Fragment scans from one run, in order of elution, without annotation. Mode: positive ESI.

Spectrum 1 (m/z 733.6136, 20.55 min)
MZ	rel_int
184.082	100
185.083	28
715.683	11
186.093	8

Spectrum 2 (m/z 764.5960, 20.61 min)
MZ	rel_int
184.074	100
186.078	44
185.077	44
187.082	11

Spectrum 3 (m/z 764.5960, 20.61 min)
MZ	rel_int
184.033	100
185.041	50
186.052	46
187.007	8

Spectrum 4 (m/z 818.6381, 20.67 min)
MZ	rel_int
760.664	100
677.560	20
184.032	13
760.021	12
633.675	4
758.764	3

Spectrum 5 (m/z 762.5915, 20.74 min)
MZ	rel_int
184.074	100
185.077	25
186.078	10
184.094	2

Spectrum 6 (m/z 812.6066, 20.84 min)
MZ	rel_int
184.049	100
752.594	46
185.063	16
751.607	12
753.584	9
628.606	7
627.612	3
186.057	2

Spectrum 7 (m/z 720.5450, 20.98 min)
MZ	rel_int
579.574	100
578.668	18
577.575	11

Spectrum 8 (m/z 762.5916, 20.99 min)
MZ	rel_int
184.074	100
185.077	23
186.078	10

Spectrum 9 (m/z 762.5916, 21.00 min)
MZ	rel_int
184.066	100
762.587	28
185.072	26
186.065	9
506.326	9
719.561	5
441.268	4
480.333	3

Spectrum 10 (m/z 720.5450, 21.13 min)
MZ	rel_int
579.573	100
578.599	14
184.049	13
577.553	9
580.221	2

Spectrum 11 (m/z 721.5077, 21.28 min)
MZ	rel_int
184.008	100
185.146	12
580.609	10
597.682	3

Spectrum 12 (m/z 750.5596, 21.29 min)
MZ	rel_int
184.074	100
185.077	26
186.078	10
146.982	3
164.008	2

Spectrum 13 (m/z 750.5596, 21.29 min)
MZ	rel_int
184.019	100
706.450	36
626.633	26
663.439	21
185.009	19
392.327	12
707.522	12
625.575	11
364.381	8
608.662	5

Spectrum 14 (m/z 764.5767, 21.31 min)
MZ	rel_int
378.288	100
387.329	58
746.586	19
404.282	18
361.407	4
663.419	2
623.665	2

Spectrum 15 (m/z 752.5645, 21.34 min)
MZ	rel_int
390.314	100
364.290	42
611.527	38
363.301	29
389.330	24
734.608	19
693.497	5
709.557	3
292.346	2
184.071	2

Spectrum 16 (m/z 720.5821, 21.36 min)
MZ	rel_int
184.050	100
185.074	22
186.051	12
579.631	7
480.441	4
479.532	4
482.385	2

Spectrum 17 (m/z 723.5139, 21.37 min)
MZ	rel_int
625.517	100
184.074	96
603.537	90
186.078	58
146.982	56
599.504	49
185.077	46
577.515	27
120.966	27
187.082	20

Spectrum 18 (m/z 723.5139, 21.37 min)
MZ	rel_int
625.595	100
599.589	52
664.597	42
706.632	23
184.070	14
603.594	13
680.675	11
186.206	7
598.771	7
663.841	7

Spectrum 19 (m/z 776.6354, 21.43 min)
MZ	rel_int
184.065	100
185.045	23
392.286	10
186.133	8
733.621	5
732.598	3
385.373	3
758.685	2
652.681	2

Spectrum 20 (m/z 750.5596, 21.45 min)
MZ	rel_int
184.074	100
185.077	27
186.078	12
184.051	3

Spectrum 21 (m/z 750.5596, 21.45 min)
MZ	rel_int
184.087	100
707.618	36
185.148	36
663.607	34
626.730	32
364.343	21
603.703	20
652.704	20
392.471	15
609.758	12

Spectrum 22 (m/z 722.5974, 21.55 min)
MZ	rel_int
184.074	100
185.077	26
186.078	11
184.053	3

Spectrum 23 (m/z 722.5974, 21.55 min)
MZ	rel_int
184.090	100
185.107	31
186.100	14

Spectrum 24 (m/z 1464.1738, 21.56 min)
MZ	rel_int
720.613	100
744.570	70
758.590	13
734.601	10
927.641	10
719.667	6
1405.194	5
903.598	5
745.464	3

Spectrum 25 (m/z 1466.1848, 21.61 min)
MZ	rel_int
720.619	100
746.621	90
721.591	29
745.729	25
734.568	16
760.652	15
744.579	13
722.656	13
929.756	8
1407.222	8

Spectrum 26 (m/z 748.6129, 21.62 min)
MZ	rel_int
184.082	100
705.567	75
185.082	26
607.637	12
186.067	9
386.415	6
625.587	4
483.344	3
465.240	2

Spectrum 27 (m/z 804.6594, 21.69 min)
MZ	rel_int
184.074	100
663.534	67
164.009	42
186.078	29
386.277	28
185.077	24
745.511	24
120.967	19
641.556	19
761.507	16

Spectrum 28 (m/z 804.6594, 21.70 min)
MZ	rel_int
663.628	100
761.603	86
745.628	85
619.745	48
419.366	46
605.587	42
418.377	30
420.408	28
786.762	17
746.720	12

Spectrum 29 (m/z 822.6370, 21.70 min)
MZ	rel_int
184.014	100
763.503	79
639.529	17
185.010	6
681.570	6
553.376	4
680.727	3

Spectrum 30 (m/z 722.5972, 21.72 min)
MZ	rel_int
184.074	100
185.077	28
186.078	12

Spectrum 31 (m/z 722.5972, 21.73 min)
MZ	rel_int
184.013	100
184.993	34
186.089	13
705.477	9

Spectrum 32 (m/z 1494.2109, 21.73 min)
MZ	rel_int
747.722	100
746.678	58
748.699	53
761.738	14
760.773	9
930.700	8
762.647	6
929.595	5
1435.174	4
931.770	4

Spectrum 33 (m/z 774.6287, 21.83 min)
MZ	rel_int
184.097	100
185.082	16
731.548	10
186.125	4

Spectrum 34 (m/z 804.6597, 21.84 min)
MZ	rel_int
390.284	100
415.328	59
786.703	15
663.566	7
292.273	3
619.711	3
538.441	3
523.356	2
605.524	2

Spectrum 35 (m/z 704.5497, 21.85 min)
MZ	rel_int
340.293	100
339.289	67
341.296	64
184.074	18
314.276	14
313.275	11
267.288	11
365.268	11
364.261	11
266.285	8

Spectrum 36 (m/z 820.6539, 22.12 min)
MZ	rel_int
762.617	100
761.612	46
679.587	17
184.042	14
635.677	13
760.620	11
678.655	6
802.541	5
777.555	3
634.678	3

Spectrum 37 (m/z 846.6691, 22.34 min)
MZ	rel_int
661.693	100
705.641	15
788.709	10
787.840	3

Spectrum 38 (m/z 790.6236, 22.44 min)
MZ	rel_int
184.074	100
185.077	19
186.078	6
506.263	3
125.000	2
441.238	2
167.980	2

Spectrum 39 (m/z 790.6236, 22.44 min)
MZ	rel_int
184.040	100
185.020	20
506.294	19
747.595	14
441.302	7
186.125	7
508.369	6
746.560	5
443.372	2
484.424	2

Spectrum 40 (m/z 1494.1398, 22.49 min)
MZ	rel_int
606.685	100
605.656	59
748.593	40
747.516	32
734.817	22
791.590	20
1212.943	18
746.693	13
607.591	10
760.808	4

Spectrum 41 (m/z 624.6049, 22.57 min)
MZ	rel_int
566.438	100
548.599	64
606.884	28
615.369	23
283.262	19
605.675	14
339.303	11
268.321	11
531.626	10
410.457	9

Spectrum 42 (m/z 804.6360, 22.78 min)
MZ	rel_int
804.637	100
184.074	71
185.077	12
186.078	3
164.009	2
125.000	2
120.967	2

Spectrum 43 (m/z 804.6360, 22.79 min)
MZ	rel_int
804.640	100
184.024	23
760.530	6
761.555	5
185.031	5
746.539	1
186.122	1
506.225	1
663.665	1
662.476	1

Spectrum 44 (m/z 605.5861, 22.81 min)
MZ	rel_int
570.621	100
588.596	85
299.294	77
346.362	72
341.343	14
569.784	6
345.336	6
587.444	5
265.289	4
300.267	4

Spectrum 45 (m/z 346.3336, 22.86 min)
MZ	rel_int
272.302	100
254.295	54
121.043	26
135.052	22
149.089	16
81.085	11
97.074	8
93.047	6
100.121	6
107.059	5

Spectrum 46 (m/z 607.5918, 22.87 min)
MZ	rel_int
495.266	100
551.330	68
439.203	8
95.085	6
605.495	4
595.638	4
165.842	4
498.028	4
504.338	4
217.043	4

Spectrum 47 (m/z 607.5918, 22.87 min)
MZ	rel_int
551.320	100
572.565	78
590.580	62
301.226	22
300.264	22
348.412	20
299.226	19
347.370	19
495.420	17
346.403	12

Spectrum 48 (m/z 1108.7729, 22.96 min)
MZ	rel_int
1090.802	100
604.655	71
946.887	16
622.609	13
1032.797	9
586.760	8
1062.805	7
1089.450	7
1005.611	7
264.254	6

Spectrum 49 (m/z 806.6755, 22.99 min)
MZ	rel_int
392.340	100
415.352	57
788.687	14
665.650	6
294.331	4
421.379	4
420.381	2

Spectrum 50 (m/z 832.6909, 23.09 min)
MZ	rel_int
184.074	100
774.538	82
415.324	53
647.603	16
750.534	15
186.078	13
102.860	9
594.290	9
624.738	8
441.339	8

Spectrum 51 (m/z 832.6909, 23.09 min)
MZ	rel_int
774.776	100
647.613	59
418.362	42
731.764	39
691.800	23
731.068	13
730.067	12
814.740	12
788.755	12
773.603	11

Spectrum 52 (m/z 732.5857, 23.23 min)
MZ	rel_int
340.293	100
339.290	69
184.074	63
341.296	61
368.326	23
591.573	19
369.329	14
295.320	12
393.297	11
367.324	9

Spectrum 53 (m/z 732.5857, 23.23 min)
MZ	rel_int
591.597	100
393.362	31
394.354	18
392.353	18
714.642	9
340.361	8
339.357	5
341.386	5
364.295	4
365.319	4

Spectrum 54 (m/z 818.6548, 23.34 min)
MZ	rel_int
184.047	100
185.069	17
186.147	2

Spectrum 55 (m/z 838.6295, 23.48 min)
MZ	rel_int
146.982	100
655.563	57
633.583	43
654.609	27
779.556	17
778.601	9
653.606	7
838.634	7
467.254	4
184.074	3

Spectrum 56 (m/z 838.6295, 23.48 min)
MZ	rel_int
779.854	100
778.771	21
655.624	12
777.765	3

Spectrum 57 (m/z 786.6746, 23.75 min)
MZ	rel_int
768.662	100
184.047	33
645.563	17
606.702	11
393.465	3
605.790	3
604.910	3
394.273	2
663.897	2

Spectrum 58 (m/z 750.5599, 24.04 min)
MZ	rel_int
626.634	100
707.580	41
732.612	32
183.913	31
663.376	29
364.292	27
692.581	27
387.215	19
652.650	19
690.656	16

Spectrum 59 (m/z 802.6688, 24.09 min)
MZ	rel_int
802.662	100
184.050	64
185.045	4
759.645	3
760.716	2
167.957	2

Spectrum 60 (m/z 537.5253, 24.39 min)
MZ	rel_int
281.329	100
297.311	49
225.244	43
141.084	30
155.165	29
127.123	21
239.267	20
113.074	17
280.693	16
123.106	11

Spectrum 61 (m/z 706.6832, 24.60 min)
MZ	rel_int
630.727	100
688.547	75
580.583	67
648.621	55
675.774	54
579.503	51
184.086	41
603.495	24
407.238	20
689.300	19

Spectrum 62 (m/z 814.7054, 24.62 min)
MZ	rel_int
184.074	100
265.272	27
264.269	25
665.187	5
797.581	4
729.042	4
206.071	3
807.529	3
266.276	3
363.437	3

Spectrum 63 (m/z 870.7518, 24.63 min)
MZ	rel_int
794.685	100
812.746	30
632.651	22
184.027	17
812.045	12
870.752	9
650.553	8
810.766	3
793.194	3

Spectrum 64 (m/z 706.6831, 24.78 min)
MZ	rel_int
184.074	100
283.971	6
580.371	6
434.681	5
115.985	5
106.896	5
186.160	5
143.026	5
424.071	5
357.934	5

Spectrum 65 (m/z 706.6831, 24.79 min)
MZ	rel_int
688.690	100
580.450	79
648.565	54
675.654	36
630.589	36
184.141	29
579.403	25
454.378	16
549.846	11
356.351	11

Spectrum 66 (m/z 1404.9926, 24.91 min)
MZ	rel_int
1387.296	100
843.403	65
858.636	63
1066.668	61
914.609	55
1113.725	51
844.760	46
1244.150	46
1078.720	45
836.668	43

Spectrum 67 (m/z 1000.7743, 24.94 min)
MZ	rel_int
1000.765	100
982.726	63
764.572	23
860.605	15
910.788	12
504.273	12
856.709	12
736.641	10
983.789	9
718.592	9

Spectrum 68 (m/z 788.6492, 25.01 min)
MZ	rel_int
184.074	100
396.356	20
397.359	13
647.636	13
340.294	10
395.353	8
339.290	6
341.295	4
393.294	3
392.294	2

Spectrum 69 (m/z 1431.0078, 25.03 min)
MZ	rel_int
1268.974	100
856.635	83
869.523	64
865.908	64
1375.163	47
582.587	45
1372.351	45
912.430	43
1412.059	42
863.427	39

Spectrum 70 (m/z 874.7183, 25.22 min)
MZ	rel_int
184.031	100
874.715	65
185.046	18
506.362	8
186.010	6
599.237	5
831.783	4
621.340	3
592.457	3
441.308	3

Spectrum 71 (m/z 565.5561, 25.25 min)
MZ	rel_int
309.324	100
291.321	58
297.323	56
253.208	54
183.125	37
155.124	31
127.095	30
169.137	29
239.266	27
281.330	26

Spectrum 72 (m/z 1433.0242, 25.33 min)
MZ	rel_int
871.340	100
844.479	49
872.478	47
857.348	43
858.583	41
852.643	32
609.623	29
839.428	27
838.598	25
1270.974	25

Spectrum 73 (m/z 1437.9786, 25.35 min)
MZ	rel_int
274.970	100
589.520	40
575.504	39
256.960	10
603.536	10
561.489	8
265.254	6
95.086	6
135.117	5
237.223	4

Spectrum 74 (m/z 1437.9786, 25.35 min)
MZ	rel_int
863.451	100
849.402	90
575.475	33
589.509	32
877.435	21
835.428	19
561.447	6
603.543	6
845.511	4
875.538	3

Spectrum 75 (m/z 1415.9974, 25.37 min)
MZ	rel_int
851.612	100
1161.687	56
849.605	54
852.547	44
825.669	43
839.760	43
838.643	40
827.724	39
877.849	35
576.764	35

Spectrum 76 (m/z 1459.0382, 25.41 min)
MZ	rel_int
884.485	100
876.562	88
849.516	84
865.489	78
879.557	76
898.103	74
1176.797	72
1175.038	69
637.548	68
840.711	68

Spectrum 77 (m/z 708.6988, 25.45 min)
MZ	rel_int
675.777	100
632.684	94
650.624	93
690.721	47
676.824	47
689.833	20
648.732	15
691.651	13
672.614	12
699.703	11

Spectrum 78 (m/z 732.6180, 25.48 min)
MZ	rel_int
184.074	100
672.628	56
120.996	54
674.636	19
102.985	13
193.017	8
265.262	2
360.983	2

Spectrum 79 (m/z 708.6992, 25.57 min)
MZ	rel_int
690.736	100
650.807	37
632.740	34
672.830	34
673.800	32
648.814	31
584.821	29
358.990	26
534.353	13
219.208	12

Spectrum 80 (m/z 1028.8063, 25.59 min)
MZ	rel_int
764.565	100
504.353	46
968.958	24
746.527	19
969.799	17
968.289	14
522.405	12
998.800	12
1010.832	11
845.827	11

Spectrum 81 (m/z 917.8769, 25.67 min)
MZ	rel_int
605.935	100
899.920	15
618.653	3

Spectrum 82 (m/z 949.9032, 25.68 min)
MZ	rel_int
399.359	100
605.599	70
338.306	19
268.300	8
949.903	3
606.603	3
132.066	2
400.362	2

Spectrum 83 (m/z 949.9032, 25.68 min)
MZ	rel_int
399.672	100
605.661	75
606.333	38
268.322	5
931.891	2

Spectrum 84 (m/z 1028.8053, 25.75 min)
MZ	rel_int
1028.800	100
764.594	30
996.905	25
995.861	19
998.910	12
1010.950	12
504.239	11
968.825	11
969.579	10
912.630	10

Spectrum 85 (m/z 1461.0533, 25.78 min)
MZ	rel_int
886.623	100
871.514	78
885.787	75
853.529	63
868.587	57
854.580	44
872.548	44
867.432	37
900.432	34
576.646	24

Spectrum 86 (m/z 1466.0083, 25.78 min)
MZ	rel_int
274.970	100
603.535	42
589.519	36
256.959	11
265.252	5
176.992	5
863.484	5
617.549	5
95.085	5
123.117	4

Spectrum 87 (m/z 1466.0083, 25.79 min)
MZ	rel_int
863.465	100
877.451	98
589.513	35
603.496	33
891.599	13
849.426	9
875.525	5
575.501	4
865.574	4
617.612	4

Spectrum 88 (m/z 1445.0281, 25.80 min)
MZ	rel_int
850.458	100
877.508	96
849.474	71
898.409	54
878.625	51
854.336	48
904.658	45
1188.820	45
903.495	35
872.603	30

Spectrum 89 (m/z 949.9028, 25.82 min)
MZ	rel_int
399.359	100
605.599	71
146.982	17
338.306	15
766.677	10
744.695	6
268.300	6
949.904	4
890.669	4

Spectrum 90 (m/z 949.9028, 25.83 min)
MZ	rel_int
605.631	100
399.377	61
890.719	46
766.778	11
889.917	9
268.297	3
606.417	2

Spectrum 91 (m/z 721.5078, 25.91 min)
MZ	rel_int
702.733	100
184.062	68
397.356	56
595.257	42
703.723	36
185.164	34
338.207	22
364.447	22
623.773	21
577.634	18

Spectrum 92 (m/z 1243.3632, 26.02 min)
MZ	rel_int
1226.321	100
1227.218	60
904.457	35
905.493	21
922.643	20
923.745	16
621.378	14
906.589	13
896.976	13
1224.910	11

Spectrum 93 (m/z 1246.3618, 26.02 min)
MZ	rel_int
1228.187	100
543.796	25
1187.802	25
902.859	24
1006.875	24
923.689	23
1130.952	22
1211.323	21
1114.056	20
465.244	19

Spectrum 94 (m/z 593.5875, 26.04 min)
MZ	rel_int
281.335	100
225.217	61
575.699	57
169.161	44
263.304	42
155.181	38
197.180	24
297.338	22
576.538	21
310.283	21

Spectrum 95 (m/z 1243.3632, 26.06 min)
MZ	rel_int
1224.986	100
1225.994	91
904.472	44
802.629	24
922.742	21
923.719	16
621.320	14
1161.107	12
959.587	12
1226.827	10

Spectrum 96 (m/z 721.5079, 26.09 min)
MZ	rel_int
702.750	100
703.758	98
595.469	76
184.180	57
397.379	52
663.611	24
366.442	23
382.430	22
577.510	21
520.593	21

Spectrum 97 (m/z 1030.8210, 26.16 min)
MZ	rel_int
948.685	100
766.534	92
504.368	41
748.613	26
962.784	24
970.962	21
984.958	19
1013.931	18
1011.707	16
970.334	15

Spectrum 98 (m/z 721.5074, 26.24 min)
MZ	rel_int
703.697	100
184.071	100
702.711	76
595.263	75
663.255	67
364.351	53
397.336	43
365.395	33
597.394	30
436.810	27

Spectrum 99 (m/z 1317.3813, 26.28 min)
MZ	rel_int
1300.071	100
1257.784	51
1162.095	47
1042.883	41
1164.120	40
1289.029	38
917.734	37
975.775	37
889.829	37
1301.613	31

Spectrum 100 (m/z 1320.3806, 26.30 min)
MZ	rel_int
1302.168	100
1303.163	47
629.576	35
675.119	33
745.605	32
1226.089	29
1124.541	29
1264.042	21
1260.653	18
1259.053	12

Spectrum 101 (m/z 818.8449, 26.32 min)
MZ	rel_int
551.588	100
552.196	61
605.635	24
533.625	2
800.899	2

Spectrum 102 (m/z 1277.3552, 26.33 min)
MZ	rel_int
355.165	100
429.229	89
281.014	68
341.041	61
356.285	53
430.309	45
1259.941	45
503.281	43
431.199	34
324.969	29

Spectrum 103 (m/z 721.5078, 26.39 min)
MZ	rel_int
183.973	100
364.370	94
702.628	67
397.376	65
703.693	54
663.554	49
653.177	44
704.532	41
366.318	41
577.314	34

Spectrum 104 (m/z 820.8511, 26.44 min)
MZ	rel_int
268.300	100
269.304	73
552.555	14
270.307	12
606.602	7
553.558	6
551.552	6
607.605	3
338.305	2
605.599	2

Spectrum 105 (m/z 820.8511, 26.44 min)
MZ	rel_int
552.935	100
551.773	49
553.724	12
606.716	7
605.711	2

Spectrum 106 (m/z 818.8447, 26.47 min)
MZ	rel_int
552.185	100
551.550	76
605.687	18

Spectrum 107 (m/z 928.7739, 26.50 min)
MZ	rel_int
910.840	100
911.802	15
672.693	12
868.746	10
644.637	10
690.586	10
643.689	10
910.096	8
478.437	8
796.758	8

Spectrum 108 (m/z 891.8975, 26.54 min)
MZ	rel_int
341.353	100
605.599	73
338.306	14
268.300	7
891.900	4

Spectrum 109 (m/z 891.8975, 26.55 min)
MZ	rel_int
341.688	100
605.725	72
606.336	43
604.979	3
767.741	2

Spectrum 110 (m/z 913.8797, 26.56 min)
MZ	rel_int
627.641	100
341.382	61
895.999	15
840.935	14
896.984	12
576.569	5
842.033	5
628.339	3
894.870	2

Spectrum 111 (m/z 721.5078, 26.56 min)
MZ	rel_int
703.732	100
184.005	71
661.478	58
702.763	55
364.359	44
366.418	41
685.688	36
639.256	26
704.559	25
663.595	22

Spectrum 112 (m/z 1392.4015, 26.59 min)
MZ	rel_int
1373.684	100
1367.452	58
1332.141	52
1310.127	38
1146.895	31
1374.545	29
1287.953	28
1342.263	20
843.563	15
1338.987	14

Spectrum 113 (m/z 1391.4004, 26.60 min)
MZ	rel_int
1373.339	100
1374.232	86
1375.883	62
1105.126	43
770.739	36
1134.434	28
1332.024	28
1346.425	26
1317.029	25
1070.965	24

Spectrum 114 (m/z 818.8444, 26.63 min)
MZ	rel_int
551.645	100
552.280	35
268.279	30
605.599	13

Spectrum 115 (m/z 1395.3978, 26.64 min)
MZ	rel_int
1377.719	100
1377.014	52
1138.130	37
1252.929	30
1096.929	26
1363.447	24
1041.890	23
957.555	22
1378.356	18
952.934	17

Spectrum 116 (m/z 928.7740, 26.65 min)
MZ	rel_int
928.783	100
910.758	36
911.704	7
504.362	6
664.690	6
910.072	5
646.590	5
644.527	5
643.707	4
869.907	4

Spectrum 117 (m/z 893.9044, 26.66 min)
MZ	rel_int
341.353	100
342.356	96
606.602	84
607.605	62
343.360	26
605.599	24
338.306	16
339.309	14
268.300	8
893.904	7

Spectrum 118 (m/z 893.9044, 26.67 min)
MZ	rel_int
606.919	100
342.413	28
605.702	27
607.729	15
343.391	4

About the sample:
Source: Homo sapiens
MS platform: LTQ Orbitrap Velos
Strain: HEK293T
Time: 48 h
Material: cells
Title: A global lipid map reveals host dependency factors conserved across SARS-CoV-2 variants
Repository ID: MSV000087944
